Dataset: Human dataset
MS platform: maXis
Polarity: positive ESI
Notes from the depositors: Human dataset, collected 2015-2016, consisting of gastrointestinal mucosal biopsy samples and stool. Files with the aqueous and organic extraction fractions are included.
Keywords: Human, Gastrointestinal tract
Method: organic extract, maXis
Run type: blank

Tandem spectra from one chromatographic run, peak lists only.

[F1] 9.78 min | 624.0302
Very strong [>60%]: 622.029
Medium [5-25%]: 477.988; 540.004
Weak [<5%]: 393.969; 475.993; 558.017

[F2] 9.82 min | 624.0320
Very strong [>60%]: 622.029
Medium [5-25%]: 477.987; 540.005
Weak [<5%]: 393.970; 558.015

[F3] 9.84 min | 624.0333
Very strong [>60%]: 622.029
Medium [5-25%]: 477.988; 540.005

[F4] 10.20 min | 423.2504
Very strong [>60%]: 158.995; 170.994; 174.992; 189.005
Strong [25-60%]: 131.000; 145.016; 160.990; 173.009; 177.008; 183.048; 184.985; 185.011; 187.025; 199.002; 199.027; 213.017; 341.197; 377.216

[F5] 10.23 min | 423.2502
Very strong [>60%]: 170.995; 172.991; 174.991; 189.004; 199.024
Strong [25-60%]: 130.999; 156.984; 160.991; 167.037; 173.011; 176.985; 185.007; 187.003; 187.023; 199.000; 201.017; 203.021; 341.195

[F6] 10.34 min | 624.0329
Very strong [>60%]: 622.029
Medium [5-25%]: 477.988; 540.005; 558.015
Weak [<5%]: 475.991

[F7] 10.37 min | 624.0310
Very strong [>60%]: 622.029
Medium [5-25%]: 477.988; 540.005; 558.016

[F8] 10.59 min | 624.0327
Very strong [>60%]: 622.029
Medium [5-25%]: 477.988; 540.004
Weak [<5%]: 558.013

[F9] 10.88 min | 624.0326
Very strong [>60%]: 622.029
Medium [5-25%]: 475.991; 477.989; 540.006; 558.014

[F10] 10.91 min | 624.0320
Very strong [>60%]: 622.029
Medium [5-25%]: 393.970; 475.992; 477.987; 540.005; 558.017

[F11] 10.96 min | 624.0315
Very strong [>60%]: 622.029
Medium [5-25%]: 477.988; 540.005; 558.016

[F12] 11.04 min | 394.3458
Very strong [>60%]: 394.346
Medium [5-25%]: 115.963; 133.084; 134.095; 155.010; 158.995; 170.996; 174.988; 179.044; 185.005; 201.039; 209.087; 211.007; 217.885; 233.762; 293.213; 295.167; 323.255

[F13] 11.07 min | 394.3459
Very strong [>60%]: 394.346
Medium [5-25%]: 116.972; 123.117; 130.999; 134.096; 138.018; 139.999; 141.019; 157.011; 173.009; 181.049; 189.005; 198.998; 209.082; 213.012; 230.971; 247.091; 265.047

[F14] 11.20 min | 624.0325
Very strong [>60%]: 622.029
Medium [5-25%]: 477.988; 540.005
Weak [<5%]: 393.969; 475.993; 558.018

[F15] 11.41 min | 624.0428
Very strong [>60%]: 622.038
Medium [5-25%]: 477.996; 540.015; 558.024
Weak [<5%]: 476.001

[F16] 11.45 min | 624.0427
Very strong [>60%]: 622.038
Medium [5-25%]: 393.976; 476.000; 477.996; 540.014
Weak [<5%]: 558.024

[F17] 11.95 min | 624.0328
Very strong [>60%]: 622.029
Medium [5-25%]: 477.987; 540.005
Weak [<5%]: 455.987; 558.016

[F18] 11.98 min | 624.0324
Very strong [>60%]: 622.029
Medium [5-25%]: 477.989; 540.005
Weak [<5%]: 393.970; 558.016

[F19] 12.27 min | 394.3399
Very strong [>60%]: 394.341
Medium [5-25%]: 76.909; 119.086; 128.982; 129.986; 134.096; 148.037; 148.972; 158.156; 172.987; 173.011; 174.987; 184.982; 188.997; 201.010; 315.144; 323.253; 385.009

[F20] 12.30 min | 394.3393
Very strong [>60%]: 394.339
Medium [5-25%]: 134.094
Weak [<5%]: 93.073; 106.068; 111.083; 115.964; 135.099; 135.122; 173.006; 176.984; 185.013; 185.097; 251.160; 281.206; 322.246; 323.254; 337.267; 365.753

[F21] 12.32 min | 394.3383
Very strong [>60%]: 394.338
Medium [5-25%]: 134.094
Weak [<5%]: 63.065; 106.062; 116.968; 133.087; 135.097; 174.109; 184.073; 185.002; 195.062; 282.218; 313.156; 322.245; 323.250; 324.253; 355.890; 391.122

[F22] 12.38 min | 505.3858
Very strong [>60%]: 505.383
Strong [25-60%]: 184.882
Medium [5-25%]: 133.080; 149.147; 158.952; 182.914; 231.948; 233.224; 241.094; 242.844; 259.151; 302.799; 363.313; 367.089; 437.139; 463.341; 476.218; 502.319

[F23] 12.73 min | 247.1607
Very strong [>60%]: 124.085
Strong [25-60%]: 148.084; 165.110
Medium [5-25%]: 107.058; 115.966; 125.081; 131.058; 146.064; 149.092; 164.082; 175.092; 189.110; 206.135; 221.052; 229.131; 230.164; 230.892; 241.084

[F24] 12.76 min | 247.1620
Very strong [>60%]: 124.085
Strong [25-60%]: 125.086; 148.085
Medium [5-25%]: 107.058; 108.059; 126.086; 144.964; 149.085; 162.961; 165.108; 166.117; 181.119; 187.098; 191.102; 191.864; 204.105; 230.149; 237.882

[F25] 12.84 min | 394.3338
Very strong [>60%]: 394.333
Medium [5-25%]: 109.095; 134.091; 135.117; 138.998; 155.016; 156.988; 158.959; 167.003; 170.992; 171.154; 185.888; 186.037; 217.087; 229.065; 255.995; 323.247; 356.363

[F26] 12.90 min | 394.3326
Very strong [>60%]: 394.333
Medium [5-25%]: 90.973; 106.060; 134.093; 149.015; 150.019; 165.043; 173.002; 204.019; 206.112; 214.083; 243.081; 267.062; 277.130; 296.152; 325.296; 349.224; 380.189

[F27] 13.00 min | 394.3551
Very strong [>60%]: 394.357
Medium [5-25%]: 95.085; 113.053; 116.988; 131.089; 131.171; 134.103; 158.970; 169.028; 175.008; 184.896; 193.197; 209.087; 302.301; 309.228; 334.166; 337.269; 349.256

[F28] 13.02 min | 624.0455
Very strong [>60%]: 622.042
Medium [5-25%]: 477.996; 540.016; 558.026

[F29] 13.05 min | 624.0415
Very strong [>60%]: 622.036
Medium [5-25%]: 393.976; 477.993; 540.013; 558.024

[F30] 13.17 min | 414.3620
Very strong [>60%]: 414.362
Medium [5-25%]: 116.070; 146.087; 148.081; 151.108; 183.062; 184.882; 207.125; 242.848; 258.177; 293.019; 301.187; 338.055; 364.209; 367.254; 400.402; 401.743; 412.362

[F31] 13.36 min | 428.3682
Very strong [>60%]: 428.368
Medium [5-25%]: 157.093; 172.128; 244.158; 257.176; 289.980; 293.163; 294.925; 345.238; 385.165; 412.342; 412.787; 426.357
Weak [<5%]: 103.951; 176.062; 261.093; 262.067; 328.224

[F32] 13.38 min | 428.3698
Very strong [>60%]: 428.369
Medium [5-25%]: 258.181; 359.023; 412.332; 426.270
Weak [<5%]: 156.195; 158.955; 165.083; 169.026; 240.137; 244.090; 249.065; 289.215; 413.344; 420.817; 425.261; 426.377; 426.414

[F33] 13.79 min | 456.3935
Very strong [>60%]: 456.397
Medium [5-25%]: 155.063; 158.951; 159.109; 172.118; 179.101; 203.048; 243.027; 255.044; 275.150; 295.934; 325.189; 339.062; 341.184; 364.221; 417.180; 420.214; 451.710

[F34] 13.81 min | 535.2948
Very strong [>60%]: 535.295
Medium [5-25%]: 113.035; 169.042; 190.859; 204.015; 255.046; 261.247; 274.783; 284.794; 301.195; 328.826; 379.766; 426.763; 453.765; 471.774; 493.555; 532.382; 533.456

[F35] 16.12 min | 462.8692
Very strong [>60%]: 158.969
Strong [25-60%]: 226.956
Medium [5-25%]: 91.981; 120.992; 135.011; 162.020; 163.000; 184.899; 190.929; 191.039; 218.146; 233.082; 284.824; 294.947; 305.117; 343.179; 359.238; 418.222

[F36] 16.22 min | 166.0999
Very strong [>60%]: 124.089
Strong [25-60%]: 125.093
Medium [5-25%]: 96.074; 99.048; 107.064; 136.093; 148.087
Weak [<5%]: 106.063; 108.069; 124.057; 147.094

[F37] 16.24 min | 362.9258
Very strong [>60%]: 158.963
Medium [5-25%]: 71.955; 119.016; 119.072; 133.084; 150.084; 182.896; 226.106; 226.953; 227.118; 241.122; 268.312; 278.140; 304.130; 304.199; 361.174; 361.208; 361.337

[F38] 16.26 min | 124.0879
Very strong [>60%]: 124.086
Medium [5-25%]: 107.062; 108.067; 109.079; 122.085
Weak [<5%]: 97.073

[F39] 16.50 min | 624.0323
Very strong [>60%]: 622.029
Medium [5-25%]: 477.987; 540.004; 558.015

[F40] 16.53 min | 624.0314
Very strong [>60%]: 622.029
Medium [5-25%]: 540.006
Weak [<5%]: 477.988; 558.013
